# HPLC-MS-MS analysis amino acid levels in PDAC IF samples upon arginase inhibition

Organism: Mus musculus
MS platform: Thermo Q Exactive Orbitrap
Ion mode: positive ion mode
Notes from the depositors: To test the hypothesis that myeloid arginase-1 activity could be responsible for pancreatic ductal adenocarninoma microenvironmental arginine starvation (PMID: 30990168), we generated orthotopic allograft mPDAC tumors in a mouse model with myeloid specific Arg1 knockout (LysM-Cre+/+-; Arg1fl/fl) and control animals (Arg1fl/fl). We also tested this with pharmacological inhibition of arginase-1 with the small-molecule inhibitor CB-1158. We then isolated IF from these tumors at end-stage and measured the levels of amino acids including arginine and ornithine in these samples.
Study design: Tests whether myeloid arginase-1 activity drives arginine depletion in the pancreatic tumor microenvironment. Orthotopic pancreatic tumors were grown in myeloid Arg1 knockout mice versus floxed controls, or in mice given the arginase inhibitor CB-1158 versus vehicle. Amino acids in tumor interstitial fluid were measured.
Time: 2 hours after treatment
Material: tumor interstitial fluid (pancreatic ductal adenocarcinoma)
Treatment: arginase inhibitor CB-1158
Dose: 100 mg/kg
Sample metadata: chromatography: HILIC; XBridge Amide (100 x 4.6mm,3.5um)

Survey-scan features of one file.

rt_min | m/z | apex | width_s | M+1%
7.60 | 200.1642 | 1.0e5 | 35 | -
7.60 | 293.0776 | 9.8e4 | 20 | -
7.60 | 89.1072 | 8.5e4 | 18 | -
7.60 | 233.0419 | 7.3e4 | 6 | -
7.60 | 390.1621 | 7.0e4 | 9 | -
7.60 | 167.0125 | 6.8e4 | 11 | -
7.60 | 197.9602 | 6.8e4 | 11 | -
7.60 | 143.0814 | 5.4e4 | 8 | -
7.60 | 136.0758 | 5.0e4 | 9 | -
7.60 | 225.1887 | 3.4e4 | 10 | -
7.63 | 118.1223 | 7.8e5 | 13 | -
7.63 | 183.0827 | 5.7e5 | 10 | -
7.63 | 307.1215 | 4.7e5 | 11 | -
7.63 | 204.2260 | 4.0e5 | 14 | -
7.63 | 137.1122 | 2.8e5 | 17 | -
7.63 | 276.1803 | 2.1e5 | 10 | -
7.63 | 271.0955 | 2.0e5 | 24 | -
7.63 | 278.1130 | 1.6e5 | 15 | -
7.63 | 155.0103 | 1.6e5 | 8 | -
7.63 | 91.1131 | 1.4e5 | 25 | -
7.63 | 221.0918 | 1.3e5 | 10 | -
7.63 | 74.0865 | 1.3e5 | 8 | -
7.63 | 192.1226 | 1.0e5 | 13 | -
7.63 | 265.1541 | 9.9e4 | 7 | -
7.63 | 237.0865 | 9.1e4 | 9 | -
7.63 | 300.0952 | 9.0e4 | 10 | -
7.63 | 400.3269 | 8.2e4 | 10 | -
7.63 | 297.1075 | 7.0e4 | 14 | -
7.63 | 212.2762 | 6.4e4 | 10 | -
7.63 | 204.2198 | 6.3e4 | 11 | -
7.63 | 132.1274 | 5.8e4 | 11 | -
7.63 | 309.0518 | 5.6e4 | 6 | -
7.63 | 349.1859 | 5.5e4 | 11 | -
7.63 | 154.2153 | 5.2e4 | 10 | -
7.63 | 203.1831 | 5.0e4 | 13 | -
7.65 | 192.0393 | 8.0e5 | 8 | -
7.65 | 139.1140 | 7.3e5 | 21 | -
7.65 | 199.0565 | 6.7e5 | 10 | -
7.65 | 260.0526 | 5.9e5 | 10 | -
7.65 | 176.0656 | 5.8e5 | 10 | -
7.65 | 244.0788 | 3.1e5 | 11 | -
7.65 | 208.0134 | 2.5e5 | 8 | -
7.65 | 215.0303 | 2.2e5 | 10 | -
7.65 | 214.9478 | 2.1e5 | 8 | -
7.65 | 192.1015 | 1.6e5 | 11 | -
7.65 | 190.1546 | 1.5e5 | 16 | -
7.65 | 198.9739 | 1.5e5 | 8 | -
7.65 | 230.9217 | 1.0e5 | 10 | -
7.65 | 262.0681 | 9.1e4 | 7 | -
7.65 | 98.9749 | 8.3e4 | 24 | -
7.65 | 152.9747 | 8.3e4 | 22 | -
7.65 | 210.2665 | 8.2e4 | 11 | -
7.65 | 160.1159 | 7.1e4 | 28 | -
7.65 | 213.9340 | 6.3e4 | 10 | -
7.65 | 257.0532 | 5.9e4 | 8 | -
7.65 | 123.0843 | 4.6e4 | 14 | -
7.65 | 114.1276 | 4.3e4 | 10 | -
7.67 | 131.0893 | 9.9e4 | 17 | -
7.69 | 176.1294 | 1.9e5 | 13 | -
7.69 | 219.0972 | 1.1e5 | 11 | -
7.69 | 90.9765 | 6.9e4 | 16 | -
7.69 | 62.9819 | 4.5e4 | 13 | -
7.69 | 74.0785 | 4.3e4 | 28 | -
7.72 | 166.9505 | 5.5e5 | 28 | -
7.72 | 211.2729 | 4.5e5 | 14 | -
7.72 | 284.0984 | 4.0e5 | 7 | -
7.72 | 151.0576 | 3.8e5 | 11 | -
7.72 | 215.2226 | 3.2e5 | 14 | -
7.72 | 118.0986 | 2.5e5 | 16 | -
7.72 | 216.1703 | 2.5e5 | 11 | -
7.72 | 204.0864 | 2.0e5 | 11 | -
7.72 | 322.0540 | 1.7e5 | 9 | -
7.72 | 185.0209 | 1.7e5 | 30 | -
7.72 | 201.0260 | 1.5e5 | 27 | -
7.72 | 343.0688 | 1.4e5 | 6 | -
7.72 | 300.1199 | 1.3e5 | 9 | -
7.72 | 224.1124 | 1.2e5 | 14 | -
7.72 | 285.9815 | 1.2e5 | 10 | -
7.72 | 200.9963 | 1.2e5 | 28 | -
7.72 | 122.9243 | 1.1e5 | 18 | -
7.72 | 276.0218 | 1.0e5 | 7 | -
7.72 | 63.0171 | 9.8e4 | 9 | -
7.72 | 270.0077 | 9.3e4 | 9 | -
7.72 | 156.9837 | 8.4e4 | 11 | -
7.72 | 392.1493 | 8.1e4 | 11 | -
7.72 | 168.0896 | 7.5e4 | 9 | -
7.72 | 231.1699 | 7.4e4 | 6 | -
7.72 | 106.9504 | 7.4e4 | 14 | -
7.72 | 289.9419 | 7.2e4 | 7 | -
7.72 | 158.9959 | 6.8e4 | 34 | -
7.72 | 201.1594 | 6.7e4 | 9 | -
7.72 | 267.9543 | 6.2e4 | 7 | -
7.74 | 194.0219 | 7.0e5 | 10 | -
7.74 | 157.0711 | 6.1e5 | 10 | -
7.74 | 199.0387 | 5.5e5 | 30 | -
7.74 | 155.0747 | 4.9e5 | 10 | -
7.74 | 231.9834 | 3.8e5 | 10 | -
7.74 | 225.9696 | 3.4e5 | 11 | -
7.74 | 140.0442 | 3.1e5 | 9 | -
7.74 | 157.0783 | 2.4e5 | 10 | -
7.74 | 248.0258 | 1.9e5 | 9 | -
7.74 | 254.0397 | 1.8e5 | 9 | -
7.74 | 157.0641 | 1.6e5 | 11 | -
7.74 | 151.0550 | 1.6e5 | 11 | -
7.74 | 251.1960 | 1.5e5 | 7 | -
7.74 | 291.9954 | 1.5e5 | 9 | -
7.74 | 183.1580 | 1.5e5 | 9 | -
7.74 | 171.1125 | 1.4e5 | 10 | -
7.74 | 222.0966 | 1.2e5 | 15 | -
7.74 | 289.0523 | 1.2e5 | 9 | -
7.74 | 139.0176 | 1.2e5 | 27 | -
7.74 | 247.1759 | 1.1e5 | 6 | -
7.74 | 184.0451 | 1.1e5 | 30 | -
7.74 | 176.1514 | 1.1e5 | 9 | -
7.74 | 160.9010 | 1.0e5 | 17 | -
7.74 | 317.0479 | 1.0e5 | 7 | -
7.74 | 252.9718 | 8.7e4 | 18 | -
7.74 | 168.9486 | 8.2e4 | 24 | -
7.74 | 273.9680 | 8.1e4 | 6 | -
7.74 | 311.0339 | 7.8e4 | 9 | -
7.74 | 88.1120 | 7.5e4 | 44 | -
7.74 | 82.0262 | 6.8e4 | 18 | -
7.74 | 283.9280 | 6.8e4 | 7 | -
7.74 | 258.1695 | 6.6e4 | 6 | -
7.74 | 60.0570 | 6.5e4 | 20 | -
7.74 | 111.0589 | 6.3e4 | 7 | -
7.74 | 270.9823 | 6.1e4 | 14 | -
7.77 | 118.0800 | 7.8e5 | 9 | -
7.77 | 118.0417 | 6.0e5 | 9 | -
7.77 | 118.0930 | 5.7e5 | 13 | -
7.77 | 177.1367 | 5.7e5 | 11 | -
7.77 | 118.1004 | 5.6e5 | 9 | -
7.77 | 255.1839 | 5.1e5 | 9 | -
7.77 | 118.1322 | 4.9e5 | 8 | -
7.77 | 176.1327 | 4.7e5 | 10 | -
7.77 | 118.0725 | 4.6e5 | 6 | -
7.77 | 176.1312 | 3.6e5 | 11 | -
7.77 | 107.0651 | 1.7e5 | 9 | -
7.77 | 176.0571 | 8.7e4 | 11 | -
7.79 | 158.0760 | 2.6e5 | 11 | -
7.79 | 146.0185 | 2.0e5 | 18 | -
7.79 | 157.0390 | 1.6e5 | 10 | -
7.79 | 122.9642 | 9.9e4 | 14 | -
7.79 | 129.0656 | 9.6e4 | 49 | -
7.79 | 191.1499 | 8.2e4 | 8 | -
7.79 | 75.0563 | 6.8e4 | 28 | -
7.79 | 84.0443 | 5.4e4 | 41 | -
7.79 | 89.0708 | 4.7e4 | 11 | -
7.81 | 165.0506 | 6.8e5 | 28 | -
7.81 | 117.4905 | 5.5e5 | 11 | -
7.81 | 118.6863 | 5.4e5 | 7 | -
7.81 | 115.0865 | 4.6e5 | 19 | -
7.81 | 216.0538 | 3.9e5 | 10 | -
7.81 | 237.9784 | 3.8e5 | 21 | -
7.81 | 199.0009 | 3.0e5 | 23 | -
7.81 | 222.0707 | 2.9e5 | 8 | -
7.81 | 196.9519 | 2.6e5 | 16 | -
7.81 | 278.9549 | 2.4e5 | 14 | -
7.81 | 94.9295 | 2.4e5 | 14 | -
7.81 | 78.9556 | 2.3e5 | 18 | -
7.81 | 138.9380 | 2.3e5 | 20 | -
7.81 | 186.9951 | 1.8e5 | 16 | -
7.81 | 298.0564 | 1.7e5 | 10 | -
7.81 | 225.0715 | 1.7e5 | 27 | -
7.81 | 364.2445 | 1.6e5 | 10 | -
7.81 | 238.0448 | 1.6e5 | 10 | -
7.81 | 218.0332 | 1.6e5 | 27 | -
7.81 | 191.1751 | 1.5e5 | 7 | -
7.81 | 314.0305 | 1.5e5 | 8 | -
7.81 | 262.9809 | 1.4e5 | 14 | -
7.81 | 117.4888 | 1.4e5 | 17 | -
7.81 | 276.0748 | 1.3e5 | 10 | -
7.81 | 283.1619 | 1.3e5 | 6 | -
7.81 | 234.9167 | 1.1e5 | 10 | -
7.81 | 261.1804 | 1.1e5 | 6 | -
7.81 | 144.9272 | 1.0e5 | 15 | -
7.81 | 202.7691 | 9.1e4 | 8 | -
7.81 | 192.0239 | 7.0e4 | 6 | -
7.81 | 299.1362 | 6.6e4 | 6 | -
7.81 | 99.0916 | 5.8e4 | 17 | -
7.81 | 297.9903 | 5.7e4 | 15 | -
7.84 | 189.9873 | 3.8e5 | 8 | -
7.84 | 245.1491 | 3.0e5 | 20 | -
7.84 | 182.0576 | 3.0e5 | 10 | -
7.84 | 202.9688 | 2.9e5 | 14 | -
7.84 | 218.9428 | 2.8e5 | 16 | -
7.84 | 61.0286 | 2.1e5 | 66 | -
7.84 | 205.9610 | 2.0e5 | 7 | -
7.84 | 205.1196 | 1.9e5 | 7 | -
7.84 | 174.0135 | 1.9e5 | 8 | -
7.84 | 183.0612 | 1.6e5 | 27 | -
7.84 | 207.9975 | 1.6e5 | 8 | -
7.84 | 152.0703 | 1.5e5 | 10 | -
7.84 | 294.9286 | 1.5e5 | 8 | -
7.84 | 343.1830 | 1.4e5 | 7 | -
7.84 | 269.0440 | 1.3e5 | 7 | -
7.84 | 166.1070 | 1.2e5 | 10 | -
7.84 | 69.0447 | 9.6e4 | 67 | -
7.84 | 96.0442 | 8.3e4 | 40 | -
7.84 | 182.0255 | 7.7e4 | 20 | -
7.84 | 219.0172 | 6.0e4 | 14 | -
7.84 | 256.1746 | 4.7e4 | 6 | -
7.86 | 189.0865 | 3.2e5 | 10 | -
7.86 | 118.0779 | 3.2e5 | 11 | -
7.86 | 240.1087 | 3.1e5 | 10 | -
7.86 | 183.0052 | 2.3e5 | 8 | -
7.86 | 167.0311 | 1.9e5 | 8 | -
7.86 | 407.2374 | 1.2e5 | 7 | -
7.86 | 166.0571 | 1.2e5 | 8 | -
7.86 | 158.0121 | 1.1e5 | 28 | -
7.86 | 308.1071 | 1.1e5 | 8 | -
7.86 | 206.0770 | 1.1e5 | 28 | -
7.86 | 106.0456 | 9.1e4 | 28 | -
7.86 | 154.1335 | 8.3e4 | 8 | -
7.86 | 183.0241 | 5.9e4 | 7 | -
7.88 | 74.0963 | 5.0e5 | 18 | -
7.88 | 104.1015 | 4.8e5 | 4 | -
7.88 | 182.0314 | 4.6e5 | 28 | -
7.88 | 236.0716 | 2.5e5 | 7 | -
7.88 | 260.0439 | 2.2e5 | 24 | -
7.88 | 222.1829 | 2.0e5 | 7 | -
7.88 | 85.0275 | 1.2e5 | 11 | -
7.88 | 257.9927 | 1.1e5 | 11 | -
7.88 | 324.0813 | 1.1e5 | 8 | -
7.88 | 211.0686 | 1.1e5 | 7 | -
7.88 | 259.0596 | 1.0e5 | 10 | -
7.88 | 365.1557 | 6.5e4 | 11 | -
7.88 | 118.1253 | 6.2e4 | 21 | -
7.91 | 307.2219 | 8.0e5 | 9 | 21
7.91 | 162.0498 | 4.7e5 | 7 | -
7.91 | 252.0458 | 3.5e5 | 7 | -
7.91 | 226.0443 | 2.1e5 | 7 | -
7.91 | 168.0638 | 2.1e5 | 7 | -
7.91 | 205.1203 | 1.8e5 | 7 | -
7.91 | 411.1167 | 1.7e5 | 11 | -
7.91 | 242.0523 | 1.5e5 | 24 | -
7.91 | 117.4926 | 1.3e5 | 11 | -
7.91 | 205.4872 | 1.3e5 | 8 | -
7.91 | 268.0194 | 1.2e5 | 7 | -
7.91 | 290.0756 | 1.1e5 | 6 | -
7.91 | 85.0278 | 1.1e5 | 7 | -
7.91 | 219.1221 | 7.9e4 | 7 | -
7.91 | 94.0524 | 6.4e4 | 38 | -
7.93 | 169.9855 | 7.7e5 | 7 | -
7.93 | 201.9333 | 7.1e5 | 7 | -
7.93 | 130.0672 | 6.3e5 | 10 | -
7.93 | 123.0439 | 6.2e5 | 10 | -
7.93 | 178.0237 | 6.1e5 | 7 | -
7.93 | 103.6136 | 5.5e5 | 16 | -
7.93 | 104.6036 | 5.5e5 | 16 | -
7.93 | 207.2063 | 4.4e5 | 7 | -
7.93 | 127.0758 | 2.7e5 | 11 | -
7.93 | 147.0438 | 2.7e5 | 10 | -
7.93 | 194.1123 | 2.3e5 | 10 | -
7.93 | 104.6022 | 2.3e5 | 14 | -
7.93 | 184.0375 | 2.2e5 | 7 | -
7.93 | 193.9977 | 2.2e5 | 7 | -
7.93 | 119.0487 | 2.1e5 | 10 | -
7.93 | 176.0106 | 1.7e5 | 7 | -
7.93 | 173.0814 | 1.6e5 | 9 | -
7.93 | 103.6125 | 1.5e5 | 11 | -
7.93 | 240.0650 | 1.5e5 | 13 | -
7.93 | 144.0959 | 1.4e5 | 7 | -
7.93 | 190.1013 | 1.1e5 | 6 | -
7.93 | 223.1073 | 1.0e5 | 10 | -
7.93 | 118.0658 | 1.0e5 | 17 | -
7.93 | 160.1157 | 1.0e5 | 18 | -
7.93 | 60.0809 | 8.6e4 | 17 | -
7.93 | 113.0707 | 7.7e4 | 21 | -
7.96 | 306.0478 | 2.3e5 | 10 | -
7.96 | 332.2203 | 2.0e5 | 4 | -
7.96 | 310.9736 | 1.7e5 | 11 | -
7.96 | 233.1344 | 1.6e5 | 11 | -
7.96 | 196.1077 | 1.5e5 | 10 | -
7.96 | 435.9879 | 1.5e5 | 6 | -
7.96 | 74.0236 | 1.3e5 | 9 | -
7.96 | 122.0928 | 1.2e5 | 30 | -
7.96 | 286.9980 | 7.4e4 | 7 | -
7.96 | 316.1186 | 6.9e4 | 6 | -
7.98 | 141.0655 | 5.6e5 | 11 | -
8.00 | 415.2108 | 3.4e5 | 10 | -
8.00 | 198.0870 | 3.3e5 | 9 | -
8.00 | 104.0934 | 3.3e5 | 14 | -
8.00 | 265.0160 | 2.0e5 | 14 | -
8.00 | 204.9950 | 1.7e5 | 13 | -
8.00 | 368.1145 | 1.6e5 | 7 | -
8.00 | 76.0878 | 1.3e5 | 9 | -
8.00 | 160.0365 | 9.1e4 | 9 | -
8.00 | 80.0494 | 7.6e4 | 17 | -
8.03 | 246.0215 | 7.9e5 | 14 | -
8.03 | 125.3647 | 5.6e5 | 10 | -
8.03 | 126.6835 | 5.5e5 | 10 | -
8.03 | 70.0651 | 4.4e5 | 6 | -
8.03 | 330.0093 | 4.4e5 | 13 | -
8.03 | 74.0600 | 3.1e5 | 62 | -
8.03 | 165.1262 | 2.7e5 | 10 | -
8.03 | 126.6814 | 2.2e5 | 14 | -
8.03 | 257.1161 | 2.2e5 | 11 | -
8.03 | 499.1429 | 1.2e5 | 10 | -
8.03 | 96.0806 | 1.1e5 | 9 | -
8.03 | 287.0480 | 1.1e5 | 11 | -
8.05 | 125.9713 | 7.5e5 | 10 | -
8.05 | 126.0711 | 7.3e5 | 7 | -
8.05 | 273.0180 | 7.0e5 | 16 | -
8.05 | 126.0045 | 6.6e5 | 11 | -
8.05 | 148.1136 | 4.8e5 | 24 | -
8.05 | 126.0348 | 3.8e5 | 8 | -
8.05 | 168.0433 | 3.3e5 | 11 | -
8.05 | 270.0096 | 3.1e5 | 10 | -
8.05 | 295.1281 | 2.5e5 | 7 | -
8.05 | 125.3669 | 2.5e5 | 16 | -
8.05 | 126.0011 | 1.8e5 | 10 | -
8.05 | 264.1333 | 1.7e5 | 9 | -
8.05 | 395.0236 | 1.7e5 | 10 | -
8.05 | 288.9920 | 1.6e5 | 16 | -
8.05 | 251.1100 | 7.5e4 | 7 | -
8.05 | 64.9688 | 7.2e4 | 10 | -
8.07 | 261.1440 | 5.5e5 | 10 | -
8.07 | 133.0608 | 3.3e5 | 9 | -
8.07 | 80.9635 | 2.2e5 | 9 | -
8.07 | 186.0541 | 1.7e5 | 10 | -
8.07 | 144.0451 | 1.7e5 | 11 | -
8.07 | 447.3460 | 1.2e5 | 13 | -
8.07 | 75.0568 | 1.0e5 | 9 | -
8.07 | 184.0749 | 8.8e4 | 13 | -
8.07 | 275.0140 | 8.5e4 | 11 | -
8.07 | 229.0848 | 7.1e4 | 7 | -
8.07 | 62.7580 | 6.8e4 | 9 | -
8.07 | 264.0321 | 6.7e4 | 14 | -
8.10 | 88.0756 | 2.4e5 | 172 | -
8.10 | 116.0840 | 2.1e5 | 10 | -
8.10 | 185.0588 | 1.7e5 | 11 | -
8.12 | 189.0300 | 4.6e5 | 17 | -
8.12 | 125.9725 | 4.1e5 | 10 | -
8.12 | 252.0342 | 2.0e5 | 9 | -
8.12 | 144.0478 | 1.5e5 | 10 | -
8.12 | 147.1172 | 1.0e5 | 23 | -
8.12 | 123.0893 | 9.7e4 | 12 | -
8.15 | 104.1444 | 4.6e5 | 10 | -
8.15 | 116.1145 | 4.4e5 | 13 | -
8.15 | 497.1270 | 3.4e5 | 9 | -
8.15 | 116.0271 | 3.0e5 | 12 | -
8.15 | 249.0946 | 1.1e5 | 6 | -
8.15 | 139.0498 | 1.1e5 | 19 | -
8.15 | 96.0442 | 9.3e4 | 14 | -
8.15 | 188.0703 | 7.0e4 | 16 | -
8.17 | 117.0676 | 7.7e5 | 12 | -
8.17 | 157.0969 | 7.7e5 | 10 | -
8.17 | 121.0872 | 6.5e5 | 13 | -
8.17 | 163.1108 | 3.3e5 | 10 | -
8.17 | 245.1799 | 3.1e5 | 7 | -
8.17 | 388.0808 | 3.1e5 | 7 | -
8.17 | 366.0988 | 1.0e5 | 7 | -
8.17 | 74.0721 | 8.9e4 | 12 | -
8.17 | 163.1325 | 8.3e4 | 25 | -
8.17 | 94.0525 | 5.3e4 | 26 | -
8.19 | 243.1830 | 7.6e5 | 7 | -
8.19 | 160.0342 | 2.9e5 | 6 | -
8.19 | 214.0382 | 2.4e5 | 9 | -
8.19 | 116.6550 | 2.2e5 | 10 | -
8.19 | 394.0942 | 1.7e5 | 7 | -
8.19 | 127.0501 | 1.6e5 | 7 | -
8.19 | 104.1159 | 1.5e5 | 23 | -
8.19 | 231.1335 | 1.4e5 | 9 | -
8.19 | 297.1437 | 1.4e5 | 10 | -
8.19 | 237.1470 | 1.3e5 | 9 | -
8.19 | 404.0548 | 1.3e5 | 7 | -
8.19 | 362.1199 | 1.1e5 | 6 | -
8.19 | 191.9819 | 1.1e5 | 9 | -
8.19 | 237.9785 | 9.7e4 | 22 | -
8.19 | 109.0758 | 8.7e4 | 26 | -
8.19 | 145.0994 | 8.7e4 | 11 | -
8.19 | 104.1818 | 7.4e4 | 10 | -
8.19 | 200.9962 | 5.3e4 | 14 | -
8.19 | 279.0317 | 5.1e4 | 9 | -
8.19 | 74.0785 | 5.1e4 | 25 | -
8.19 | 344.0314 | 4.5e4 | 9 | -
8.22 | 176.0081 | 3.6e5 | 7 | -
8.22 | 255.0648 | 2.9e5 | 9 | -
8.22 | 116.6531 | 1.4e5 | 9 | -
8.22 | 84.0807 | 1.4e5 | 22 | -
8.22 | 261.0785 | 1.0e5 | 6 | -
8.22 | 140.1076 | 9.7e4 | 35 | -
8.22 | 182.0219 | 9.3e4 | 7 | -
8.24 | 116.0770 | 4.6e5 | 10 | -
8.24 | 355.1095 | 4.5e5 | 9 | -
8.24 | 103.6147 | 3.3e5 | 9 | -
8.24 | 127.0322 | 2.1e5 | 12 | -
8.24 | 206.0479 | 2.0e5 | 9 | -
8.24 | 262.0807 | 1.6e5 | 7 | -
8.24 | 105.0737 | 1.2e5 | 12 | -
8.24 | 196.0964 | 1.1e5 | 12 | -
8.24 | 230.1858 | 9.8e4 | 27 | -
8.24 | 104.1297 | 9.8e4 | 10 | -
8.24 | 215.1386 | 9.7e4 | 17 | -
8.24 | 104.1259 | 8.5e4 | 9 | -
8.24 | 246.1070 | 8.5e4 | 9 | -
8.24 | 274.0593 | 8.1e4 | 12 | -
8.24 | 112.0885 | 6.8e4 | 12 | -
8.24 | 393.0650 | 6.8e4 | 7 | -
